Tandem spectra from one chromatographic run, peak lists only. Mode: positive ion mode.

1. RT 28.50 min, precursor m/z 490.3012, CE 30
major (over 10%):
59.0602 88.1122 113.0597 123.0816 195.9115 409.7979 437.0745

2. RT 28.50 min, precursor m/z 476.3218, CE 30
major (over 10%):
59.0602 88.1119 97.0649 382.3402

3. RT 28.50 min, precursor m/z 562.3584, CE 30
major (over 10%):
70.7300 88.1119 99.0437 114.5660 146.2842 154.5315 199.7589 456.2270

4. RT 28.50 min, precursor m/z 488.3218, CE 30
major (over 10%):
88.1124 99.0443 123.0803 477.2536

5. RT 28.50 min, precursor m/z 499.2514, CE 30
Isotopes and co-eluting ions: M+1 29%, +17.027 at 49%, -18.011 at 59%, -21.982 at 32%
major (over 10%):
64.2866 73.2882 88.1128 118.4208 225.4349 377.8553 386.4666

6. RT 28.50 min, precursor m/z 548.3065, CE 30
major (over 10%):
72.9845 80.9691 88.1122 92.1205 97.0231 97.0934 113.0600 122.9882 178.2064 199.2499 217.1910 237.0581 271.2409 274.8755 324.8532 440.3650 491.5549 507.1615

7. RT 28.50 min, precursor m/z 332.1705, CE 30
major (over 10%):
88.1120 169.0855 217.0366 233.0737

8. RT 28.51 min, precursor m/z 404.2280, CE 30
major (over 10%):
74.0962 88.1119 99.0439 383.2630

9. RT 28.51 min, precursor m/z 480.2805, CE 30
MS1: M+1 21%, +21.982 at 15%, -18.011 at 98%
major (over 10%):
61.5398 63.0345 74.6792 76.8430 118.3144 309.8413

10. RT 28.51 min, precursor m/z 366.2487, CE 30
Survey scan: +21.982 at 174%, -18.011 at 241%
major (over 10%):
76.9432 97.0648 115.5237 291.7466

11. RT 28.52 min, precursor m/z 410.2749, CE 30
major (over 10%):
111.2715 146.5564 165.0666 207.9773 211.5491 374.5602

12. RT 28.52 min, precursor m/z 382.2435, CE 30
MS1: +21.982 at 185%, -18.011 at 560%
major (over 10%):
51.6806 58.7232 60.0687 79.2007 96.1877 126.1252

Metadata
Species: Caenorhabditis elegans
Acquired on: Thermo Orbitrap ID-X Tribrid
Study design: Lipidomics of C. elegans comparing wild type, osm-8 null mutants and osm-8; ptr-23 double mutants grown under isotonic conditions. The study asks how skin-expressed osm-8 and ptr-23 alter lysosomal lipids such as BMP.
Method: positive mode lipidomics, C18
Genotype: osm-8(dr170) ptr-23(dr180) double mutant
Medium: NGM plates with OP50, 51 mM NaCl
Material: whole worms (day 1 adults)
Time: day 1 adult
Dataset: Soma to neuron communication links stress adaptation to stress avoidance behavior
